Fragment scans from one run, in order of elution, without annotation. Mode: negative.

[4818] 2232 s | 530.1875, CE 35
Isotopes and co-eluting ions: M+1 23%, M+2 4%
major (over 20%): 368.0936 401.2741 512.0544
minor (up to 20%): 288.2343 306.1353 442.7862 443.4457 466.2007 492.2357 513.5889

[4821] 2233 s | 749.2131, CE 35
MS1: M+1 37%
major (over 20%): 705.2513
minor (up to 20%): 381.2582

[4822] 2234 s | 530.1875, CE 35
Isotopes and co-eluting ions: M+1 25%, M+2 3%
major (over 20%): 306.0215 401.3546 443.2916 512.3942
minor (up to 20%): 305.1358 368.2249 408.2752 451.2488 468.4167 484.4578

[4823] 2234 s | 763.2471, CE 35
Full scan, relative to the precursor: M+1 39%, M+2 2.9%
major (over 20%): 361.2111 362.3256 435.0535 574.2740 582.4688 588.3298 590.2429 701.2863 720.2200 723.8401

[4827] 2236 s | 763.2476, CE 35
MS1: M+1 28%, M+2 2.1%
major (over 20%): 361.3218 362.2640 522.1238 524.8346 588.5933 742.4960 746.5670
minor (up to 20%): 388.4012 450.4465 741.6597

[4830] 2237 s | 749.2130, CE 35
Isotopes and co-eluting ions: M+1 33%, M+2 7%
major (over 20%): 707.3770
minor (up to 20%): 706.4182

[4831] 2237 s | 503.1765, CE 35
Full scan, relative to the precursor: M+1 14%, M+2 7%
major (over 20%): 161.0419 178.9949 221.0709 261.0976 306.0643 341.2005 423.2965 443.3283 457.0222 485.2386

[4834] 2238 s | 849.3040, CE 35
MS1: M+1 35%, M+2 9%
major (over 20%): 633.4296 702.3171 763.5038 773.5817 805.4667 828.3534 829.4848 830.3254
minor (up to 20%): 473.2365 778.4809

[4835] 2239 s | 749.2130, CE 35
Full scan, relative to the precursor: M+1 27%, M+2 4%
major (over 20%): 707.3274
minor (up to 20%): 706.4789

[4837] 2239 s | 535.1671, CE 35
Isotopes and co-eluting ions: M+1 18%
major (over 20%): 221.1214 355.3418 372.7429 373.3804 397.2856 443.2724 445.3254 489.0330 491.1967 515.4364

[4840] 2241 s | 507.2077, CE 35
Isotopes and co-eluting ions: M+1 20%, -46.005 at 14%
major (over 20%): 463.2759 465.2420
minor (up to 20%): 462.3814

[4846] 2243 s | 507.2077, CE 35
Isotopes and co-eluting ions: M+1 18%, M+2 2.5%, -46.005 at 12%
major (over 20%): 462.4241 463.2808 465.2997

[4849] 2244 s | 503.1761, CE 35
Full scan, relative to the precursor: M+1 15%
major (over 20%): 161.0053 178.9624 193.0996 221.0574 306.0938 341.2890 343.3203 359.1538 423.2511 456.9257

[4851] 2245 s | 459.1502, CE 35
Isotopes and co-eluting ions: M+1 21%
major (over 20%): 173.0583 175.0078 193.0757 399.2582 441.2542
minor (up to 20%): 156.9184 191.0742 214.9534 341.2897 413.0606

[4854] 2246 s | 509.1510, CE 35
major (over 20%): 463.2905 465.3239
minor (up to 20%): 462.4743

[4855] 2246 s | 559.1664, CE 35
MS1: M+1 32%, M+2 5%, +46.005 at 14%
major (over 20%): 431.1672
minor (up to 20%): 413.1902 421.2363 433.2567 513.2449

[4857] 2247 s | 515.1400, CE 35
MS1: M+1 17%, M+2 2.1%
major (over 20%): 173.1256 174.9644 177.0395 192.9611 215.0016 235.0909 337.1981 339.3615 471.2908 497.1656

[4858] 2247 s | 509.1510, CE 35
major (over 20%): 462.5043 463.2940 465.3025

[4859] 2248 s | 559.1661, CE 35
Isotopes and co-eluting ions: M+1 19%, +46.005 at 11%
major (over 20%): 431.2159
minor (up to 20%): 413.2477 421.2578

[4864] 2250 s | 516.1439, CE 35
major (over 20%): 177.0288 193.0985 337.3365 338.1064 340.2666 386.0479 472.1926 498.1865
minor (up to 20%): 174.9806 215.1576

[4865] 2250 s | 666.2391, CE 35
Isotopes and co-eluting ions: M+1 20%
major (over 20%): 413.3590 504.2219 534.5507 537.3199 544.2761 570.2396 588.5525 619.9101 622.2761 648.4044

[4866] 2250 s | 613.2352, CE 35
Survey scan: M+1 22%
major (over 20%): 569.4637
minor (up to 20%): 404.9688 451.2200 457.4343 567.2553 595.1437

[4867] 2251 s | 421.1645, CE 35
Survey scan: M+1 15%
major (over 20%): 277.2477
minor (up to 20%): 241.1258

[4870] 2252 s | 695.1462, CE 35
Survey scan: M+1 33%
major (over 20%): 489.2019 651.2452
minor (up to 20%): 531.2427

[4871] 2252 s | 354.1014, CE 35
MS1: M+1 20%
major (over 20%): 167.0467 189.0424 211.0307 223.0620
minor (up to 20%): 119.9998 134.9557 147.0337 171.0061 205.1668 267.0889

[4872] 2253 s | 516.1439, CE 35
major (over 20%): 177.0244 178.0882 192.9769 193.8656 337.2219 338.0795 340.2686 354.0847 472.2509 498.1933

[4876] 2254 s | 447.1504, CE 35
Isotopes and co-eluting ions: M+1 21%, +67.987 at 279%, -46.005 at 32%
major (over 20%): 401.1919
minor (up to 20%): 243.0701 277.1828 359.2156 385.1458 387.3327 403.2867 429.2428

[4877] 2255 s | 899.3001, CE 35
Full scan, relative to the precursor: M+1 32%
major (over 20%): 361.1425 383.2296 565.2241 710.5586 718.8179 723.3289 743.5259 854.7492 855.5107 867.3350

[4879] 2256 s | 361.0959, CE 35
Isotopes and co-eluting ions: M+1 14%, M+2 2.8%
major (over 20%): 237.1493 238.1288 281.1677 282.2428
minor (up to 20%): 317.1309 318.2531 343.1535 344.1719

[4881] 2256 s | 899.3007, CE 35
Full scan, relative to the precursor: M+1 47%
major (over 20%): 361.3467 439.4706 612.9008 752.4763 770.2863 811.1288 812.5356 838.4241 851.6602 881.5311

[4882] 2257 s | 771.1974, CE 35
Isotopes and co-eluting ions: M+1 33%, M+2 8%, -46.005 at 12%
major (over 20%): 563.1165 607.3669 608.3578 609.3932 725.0076
minor (up to 20%): 337.1481 726.4101 727.4372 752.1459 753.2174

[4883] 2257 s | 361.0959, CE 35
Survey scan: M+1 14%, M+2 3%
major (over 20%): 238.1338 281.1780 282.2526
minor (up to 20%): 237.0787 317.2767 318.2344 344.0894

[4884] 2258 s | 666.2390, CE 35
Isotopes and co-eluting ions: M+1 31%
major (over 20%): 537.1220 543.2169 544.3049
minor (up to 20%): 399.3097 489.9606 522.3290 620.2640 622.1174 630.3609 647.6544

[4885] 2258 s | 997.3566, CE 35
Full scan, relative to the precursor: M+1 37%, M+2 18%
major (over 20%): 657.1434 685.2053 693.3967 746.7535 769.3107 907.4542 953.1072 963.2155 978.9905 982.1313

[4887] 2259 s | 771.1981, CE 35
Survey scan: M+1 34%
major (over 20%): 563.2741 607.3102 608.2712 609.3504 725.1072
minor (up to 20%): 533.4911 724.4283 727.0261 752.3709 753.3032

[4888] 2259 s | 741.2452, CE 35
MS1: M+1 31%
major (over 20%): 533.2781
minor (up to 20%): 361.3723 371.0773 579.4788 694.2816 694.9099 697.2186

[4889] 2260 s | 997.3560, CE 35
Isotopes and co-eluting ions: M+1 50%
major (over 20%): 465.4065 537.3558 799.2794 821.7388 898.7661 953.3008 953.9119 973.6731 978.4022 979.1373

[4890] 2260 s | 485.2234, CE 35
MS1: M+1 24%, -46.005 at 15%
major (over 20%): 439.3266
minor (up to 20%): 405.1765

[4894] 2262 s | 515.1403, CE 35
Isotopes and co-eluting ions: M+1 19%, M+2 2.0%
major (over 20%): 164.0425 179.1042 319.2479 327.1677 337.2010 341.2584 473.2592 485.2990 499.1292
minor (up to 20%): 354.9764

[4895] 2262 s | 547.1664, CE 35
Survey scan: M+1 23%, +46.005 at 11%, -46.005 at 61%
major (over 20%): 194.0551 209.0849 337.2109 357.2322 515.2895
minor (up to 20%): 178.9772 195.0268 339.2061 471.3173 529.2012

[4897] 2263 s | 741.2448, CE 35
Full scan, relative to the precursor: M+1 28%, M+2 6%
major (over 20%): 533.2905 534.3188 698.2253
minor (up to 20%): 621.4053 636.0495 652.8040 693.1746 695.5098 696.7409 698.8587

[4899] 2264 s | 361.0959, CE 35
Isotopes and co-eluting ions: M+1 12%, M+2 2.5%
major (over 20%): 237.1585 281.2461
minor (up to 20%): 317.2094

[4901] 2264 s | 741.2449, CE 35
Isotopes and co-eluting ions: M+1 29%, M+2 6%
major (over 20%): 533.3515 534.3428 698.2529
minor (up to 20%): 427.1984 503.3724 580.1240 596.4681 695.4367 696.1932 723.8991

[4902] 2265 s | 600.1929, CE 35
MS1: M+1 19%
major (over 20%): 405.3685 423.3389 431.2631 432.1714 437.3886 449.2612 554.1721 555.2429 556.2778 581.4044

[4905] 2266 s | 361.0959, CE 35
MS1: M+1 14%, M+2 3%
major (over 20%): 237.1745 281.1850
minor (up to 20%): 317.1805 343.1454

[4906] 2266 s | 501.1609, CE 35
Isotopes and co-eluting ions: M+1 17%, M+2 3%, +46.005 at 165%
major (over 20%): 159.0150 177.0914 179.0412 221.1033 262.8263 381.1116 457.0512
minor (up to 20%): 219.0797 243.1960 423.2430

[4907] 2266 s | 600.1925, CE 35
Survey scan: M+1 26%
major (over 20%): 377.0553 423.1562 424.2768 538.4276 554.1674 555.3012 556.2570 581.2925 582.3088
minor (up to 20%): 395.1121

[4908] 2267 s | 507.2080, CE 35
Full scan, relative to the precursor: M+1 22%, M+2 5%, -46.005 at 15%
major (over 20%): 461.3275 463.1782
minor (up to 20%): 253.0754 327.1141 344.3776 345.1478 346.3412 459.3197 488.2133 489.2737

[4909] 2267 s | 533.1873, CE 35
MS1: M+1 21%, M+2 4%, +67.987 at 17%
major (over 20%): 209.1245
minor (up to 20%): 179.0048 194.0068 221.0746 323.1559 325.1395 357.1915 401.2475 487.3571 515.3166

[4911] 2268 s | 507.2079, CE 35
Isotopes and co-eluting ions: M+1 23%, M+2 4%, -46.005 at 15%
major (over 20%): 461.2748 463.1659
minor (up to 20%): 253.1326 343.2958 344.2101 345.2840 489.3189

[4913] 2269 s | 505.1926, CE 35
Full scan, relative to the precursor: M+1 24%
major (over 20%): 343.2217 345.2295 487.1822
minor (up to 20%): 163.0602 193.0111 221.0876 357.3126 361.2932 459.3081 460.3120

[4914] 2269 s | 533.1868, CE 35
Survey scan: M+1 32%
major (over 20%): 209.0939
minor (up to 20%): 161.0695 179.0055 193.9418 221.1037 263.1392 323.1003 357.3497 401.3387 515.2492

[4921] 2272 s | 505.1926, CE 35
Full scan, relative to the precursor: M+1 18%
major (over 20%): 343.2123 345.3213 487.3801
minor (up to 20%): 192.9764 221.1191 325.2022 361.2440 385.3091 459.1706

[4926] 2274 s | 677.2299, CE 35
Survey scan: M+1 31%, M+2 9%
major (over 20%): 353.2022 575.3552
minor (up to 20%): 235.0401 236.1113 251.1641 633.3738

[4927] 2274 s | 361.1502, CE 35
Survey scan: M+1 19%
major (over 20%): 183.1489 237.1866 281.1441 343.1671
minor (up to 20%): 137.0533 181.0576 199.0469 223.0381 240.9691 317.0675

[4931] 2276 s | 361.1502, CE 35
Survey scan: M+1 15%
major (over 20%): 199.0158 281.2301 343.2019
minor (up to 20%): 179.1682 181.1153 183.1772 223.0151 237.1772 241.1089 317.2034

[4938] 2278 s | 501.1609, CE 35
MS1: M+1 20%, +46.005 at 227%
major (over 20%): 161.0034 179.1360 193.0015 221.0701 235.1231 341.2440 343.2893 359.2961 459.2560
minor (up to 20%): 262.9170

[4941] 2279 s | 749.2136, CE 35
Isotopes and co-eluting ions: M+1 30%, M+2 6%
major (over 20%): 705.3267

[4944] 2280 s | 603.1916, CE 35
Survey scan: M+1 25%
major (over 20%): 189.0983 431.2297 465.3498 559.3216 585.2982
minor (up to 20%): 261.2249 321.1782 417.2253 443.1975 557.2853

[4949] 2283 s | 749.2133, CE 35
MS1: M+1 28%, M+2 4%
major (over 20%): 705.3713

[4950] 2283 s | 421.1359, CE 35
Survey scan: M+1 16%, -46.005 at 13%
major (over 20%): 179.0368 241.0627 375.1751
minor (up to 20%): 135.0825 255.2126 259.0160 341.0883 377.2556 402.3117 403.3834

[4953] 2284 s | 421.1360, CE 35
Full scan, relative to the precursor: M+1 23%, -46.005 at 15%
major (over 20%): 179.0791 240.9867 375.2380
minor (up to 20%): 134.9942 255.0995 259.1824 297.1763 341.2250 377.3365 402.6743

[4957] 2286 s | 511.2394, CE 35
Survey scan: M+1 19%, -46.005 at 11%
major (over 20%): 465.4006

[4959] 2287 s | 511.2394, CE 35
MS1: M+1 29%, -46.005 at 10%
major (over 20%): 465.2992
minor (up to 20%): 379.3501

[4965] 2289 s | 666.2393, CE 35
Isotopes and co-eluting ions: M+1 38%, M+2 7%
major (over 20%): 306.1532
minor (up to 20%): 254.1751 272.1825 532.0468 536.5642 537.3496 608.2240 620.2300 622.3111 648.5726

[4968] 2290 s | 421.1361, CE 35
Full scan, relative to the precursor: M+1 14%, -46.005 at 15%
major (over 20%): 179.0914 180.0797 241.0328 242.1119 375.4594 376.1615 377.0628 378.0958 403.3807
minor (up to 20%): 259.1299

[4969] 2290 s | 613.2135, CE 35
major (over 20%): 331.2417 405.0176 427.2810 437.3696 445.2493 463.2582 493.2152 569.2074 581.2652 595.4944

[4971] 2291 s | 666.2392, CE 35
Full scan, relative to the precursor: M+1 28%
major (over 20%): 306.1782
minor (up to 20%): 272.1812 288.0753 375.2601 537.1041 570.2014 584.4665 622.2915 647.6339 648.3875

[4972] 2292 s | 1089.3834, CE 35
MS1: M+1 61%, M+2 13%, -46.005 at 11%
major (over 20%): 549.5003 659.9615 1071.3203
minor (up to 20%): 713.1519 913.5482 939.2812 949.5890

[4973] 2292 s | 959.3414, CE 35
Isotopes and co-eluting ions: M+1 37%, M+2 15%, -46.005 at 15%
major (over 20%): 492.1391 523.1535 543.0863 665.2758 700.4441 796.9435 937.0436
minor (up to 20%): 613.3405 795.1702 873.5347

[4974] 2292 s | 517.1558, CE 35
major (over 20%): 193.0421 337.0985 473.3718
minor (up to 20%): 179.0769 215.0702 235.2151 355.0551 459.4843 499.5316 502.3511

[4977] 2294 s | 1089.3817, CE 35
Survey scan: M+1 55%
major (over 20%): 522.9375 671.4790 699.4823 935.4817 955.2968 994.2849 1047.5261 1071.6372

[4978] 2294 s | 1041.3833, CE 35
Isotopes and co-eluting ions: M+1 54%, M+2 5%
major (over 20%): 384.0064 489.4232 507.9739 517.3356 542.3640 665.6630 717.3574 831.5466 909.7200 997.2833

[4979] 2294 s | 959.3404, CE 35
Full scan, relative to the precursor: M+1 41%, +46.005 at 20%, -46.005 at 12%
major (over 20%): 575.3497 624.2169 699.4017 797.1110 817.1367 864.3098 906.6788 915.7574
minor (up to 20%): 868.2430 940.7709

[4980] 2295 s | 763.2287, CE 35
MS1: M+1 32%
major (over 20%): 719.3120

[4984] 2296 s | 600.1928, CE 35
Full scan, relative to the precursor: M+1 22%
major (over 20%): 554.2236 555.2764 556.2247 581.5876
minor (up to 20%): 272.1417 423.4090 467.7053 484.4137 513.1310 582.4503

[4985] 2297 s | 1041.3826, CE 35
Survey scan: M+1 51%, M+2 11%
major (over 20%): 489.3293 566.4047 567.3987 821.4834 997.4526 1023.8779
minor (up to 20%): 651.5287 703.3604 996.5934

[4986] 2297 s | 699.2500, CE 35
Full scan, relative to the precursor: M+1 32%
major (over 20%): 347.2871 361.2383
minor (up to 20%): 509.3358 637.2283 667.2571 681.3872

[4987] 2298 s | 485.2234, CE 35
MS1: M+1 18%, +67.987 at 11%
major (over 20%): 439.2956
minor (up to 20%): 405.0128

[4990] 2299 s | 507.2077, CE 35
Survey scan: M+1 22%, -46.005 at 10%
major (over 20%): 461.2542
minor (up to 20%): 344.9611 489.2967

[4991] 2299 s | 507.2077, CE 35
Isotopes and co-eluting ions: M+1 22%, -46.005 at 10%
major (over 20%): 463.2516
minor (up to 20%): 347.3236 449.2057 465.2459 491.3607

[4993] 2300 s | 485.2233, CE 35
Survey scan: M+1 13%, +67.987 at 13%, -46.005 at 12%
major (over 20%): 439.2260
minor (up to 20%): 405.1435

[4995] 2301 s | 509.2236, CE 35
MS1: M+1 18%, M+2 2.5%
major (over 20%): 463.3286
minor (up to 20%): 347.2255 449.3839 465.4080 491.5136

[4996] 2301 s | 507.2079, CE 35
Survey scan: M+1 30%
major (over 20%): 461.2657
minor (up to 20%): 253.0648 345.1731 447.3698 489.1789

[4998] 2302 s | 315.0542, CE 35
major (over 20%): 120.8963
minor (up to 20%): 193.0558 269.0965 297.1941

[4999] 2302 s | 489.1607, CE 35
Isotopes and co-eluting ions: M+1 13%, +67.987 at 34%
major (over 20%): 429.2856 443.1892 471.0741
minor (up to 20%): 174.8187 371.1837 407.3300 442.3463 444.7342 445.3510 453.2208

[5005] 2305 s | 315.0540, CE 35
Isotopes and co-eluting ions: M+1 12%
major (over 20%): 120.9670
minor (up to 20%): 193.0920

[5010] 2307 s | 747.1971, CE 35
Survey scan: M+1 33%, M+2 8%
major (over 20%): 703.2429

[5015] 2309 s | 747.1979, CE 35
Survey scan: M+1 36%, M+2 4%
major (over 20%): 703.2718

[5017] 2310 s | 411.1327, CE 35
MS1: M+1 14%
major (over 20%): 240.9955
minor (up to 20%): 205.0190

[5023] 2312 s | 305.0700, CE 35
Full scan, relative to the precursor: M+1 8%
major (over 20%): 96.9161 225.1008
minor (up to 20%): 217.0672 261.0875 287.1197

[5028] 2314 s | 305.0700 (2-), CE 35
major (over 20%): 96.8752 225.1558
minor (up to 20%): 261.0495 287.2262

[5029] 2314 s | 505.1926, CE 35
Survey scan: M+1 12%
major (over 20%): 343.3565 373.2371 425.1900 459.3340 487.4648
minor (up to 20%): 345.3636 445.2339 461.4200 486.7564 490.3092

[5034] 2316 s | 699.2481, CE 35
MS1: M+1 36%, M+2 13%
major (over 20%): 347.3398 361.2558
minor (up to 20%): 337.0952 577.0565 623.2511 655.3480 667.1131 681.4150

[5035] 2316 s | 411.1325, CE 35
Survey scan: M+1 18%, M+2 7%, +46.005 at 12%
major (over 20%): 241.0012
minor (up to 20%): 279.2056

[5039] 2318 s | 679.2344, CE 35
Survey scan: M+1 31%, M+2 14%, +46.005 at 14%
major (over 20%): 413.1827
minor (up to 20%): 549.9595

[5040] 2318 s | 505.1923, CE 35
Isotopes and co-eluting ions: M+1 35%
major (over 20%): 343.2443 425.2155 445.2341 458.8055 487.3374
minor (up to 20%): 329.2206 342.3875 373.2503 387.3448 468.5543

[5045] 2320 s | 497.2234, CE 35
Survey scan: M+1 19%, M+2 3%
major (over 20%): 175.0739 323.1004 439.2473 453.3317 454.2176 455.3102 457.2765 463.4005 480.2989 481.3309

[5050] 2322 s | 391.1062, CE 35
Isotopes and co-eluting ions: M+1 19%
major (over 20%): 113.0293 158.8687 161.0501 303.1252 343.3299 345.1955 373.1440
minor (up to 20%): 143.0547 333.1390 347.0858

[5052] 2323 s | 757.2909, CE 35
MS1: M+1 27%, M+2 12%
major (over 20%): 371.1735 413.2235 431.3336 581.5569 669.2632 713.5159 739.3425
minor (up to 20%): 517.1325 580.2979 641.7932

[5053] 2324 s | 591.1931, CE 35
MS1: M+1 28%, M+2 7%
major (over 20%): 547.3387 573.3947
minor (up to 20%): 415.3588 469.3421 489.2153 507.3672 531.1872 545.2977 555.1791 572.1230

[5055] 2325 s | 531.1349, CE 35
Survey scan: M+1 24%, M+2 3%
major (over 20%): 487.3279
minor (up to 20%): 355.1650 485.3390 489.3452 513.3181

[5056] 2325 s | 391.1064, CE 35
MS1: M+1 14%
major (over 20%): 158.9011 161.0351 303.1521 343.2004 345.2025
minor (up to 20%): 112.9701 140.8648 143.0307 331.3044 373.2132

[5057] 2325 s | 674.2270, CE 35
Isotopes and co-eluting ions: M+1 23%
major (over 20%): 553.2260
minor (up to 20%): 494.0688 505.2343 517.4598 523.4186 586.3513 630.1900

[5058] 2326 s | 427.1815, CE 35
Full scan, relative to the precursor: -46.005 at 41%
major (over 20%): 381.2947
minor (up to 20%): 241.0529 243.0349 265.1534 346.2647

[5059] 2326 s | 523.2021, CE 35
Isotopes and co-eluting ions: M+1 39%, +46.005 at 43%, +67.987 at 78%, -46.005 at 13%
major (over 20%): 345.2109 347.2950 475.3281 477.3442 479.3341 487.3428 505.0181
minor (up to 20%): 337.2476 478.5641 486.6851

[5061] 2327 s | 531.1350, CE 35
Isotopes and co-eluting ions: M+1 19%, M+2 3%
major (over 20%): 487.2371
minor (up to 20%): 485.2845

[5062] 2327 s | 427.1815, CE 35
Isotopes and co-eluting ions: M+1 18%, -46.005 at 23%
major (over 20%): 381.3133
minor (up to 20%): 241.0167 243.0493 265.2274 346.1849

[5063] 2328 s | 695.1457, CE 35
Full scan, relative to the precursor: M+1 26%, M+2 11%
major (over 20%): 327.1614 518.2588 579.6299 649.2547 650.3389 651.2824 662.7256 663.5053 677.3032 685.9473

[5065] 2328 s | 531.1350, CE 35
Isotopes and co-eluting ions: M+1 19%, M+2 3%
major (over 20%): 488.2321
minor (up to 20%): 486.2059 487.4018

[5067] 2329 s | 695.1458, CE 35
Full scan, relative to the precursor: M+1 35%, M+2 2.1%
major (over 20%): 532.2337 650.3130 651.3019 676.7576
minor (up to 20%): 561.3342 605.3507 645.4699 663.2954 673.5037 677.3601

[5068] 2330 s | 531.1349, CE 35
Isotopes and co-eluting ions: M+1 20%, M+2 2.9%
major (over 20%): 488.2576
minor (up to 20%): 487.5898 514.2155

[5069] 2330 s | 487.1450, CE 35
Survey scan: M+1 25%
major (over 20%): 269.1501 383.2272 427.1509 469.3260
minor (up to 20%): 175.0615 197.0427 401.2726 440.3947 441.1282 468.4769

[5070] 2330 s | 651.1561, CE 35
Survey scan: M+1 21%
major (over 20%): 285.1481 447.2645 489.2451
minor (up to 20%): 327.1006 429.2661 488.2584 591.2524

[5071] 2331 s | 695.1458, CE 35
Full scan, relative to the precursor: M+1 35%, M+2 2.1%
major (over 20%): 326.3106 439.2540 534.1534 544.0052 575.4122 651.8485 652.4559 663.5237 677.6545 678.5164

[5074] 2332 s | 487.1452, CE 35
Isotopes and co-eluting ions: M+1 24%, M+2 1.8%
major (over 20%): 383.3137 427.2635 469.3087
minor (up to 20%): 174.9461 269.1944 369.2515 401.3389 441.2816 445.1965 468.4418

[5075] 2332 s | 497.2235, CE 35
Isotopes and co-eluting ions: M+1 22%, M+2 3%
major (over 20%): 321.3245 365.2516 437.3587 451.2870 453.2568 461.2595 479.3145
minor (up to 20%): 174.9907 335.3069 411.3282

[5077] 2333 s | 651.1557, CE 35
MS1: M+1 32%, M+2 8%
major (over 20%): 285.0837 447.1736 489.2648
minor (up to 20%): 327.1218 429.2321 488.3099

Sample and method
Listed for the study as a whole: Petroselinum crispum, blank sample
Instrument: LTQ-FT (Thermo Fisher Scientific)
This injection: cultivar: Paramount; tissue: root; organism: Petroselinum crispum; treatment: cultivation shelf grown
Study: LC-MS analysis of parsley
Repository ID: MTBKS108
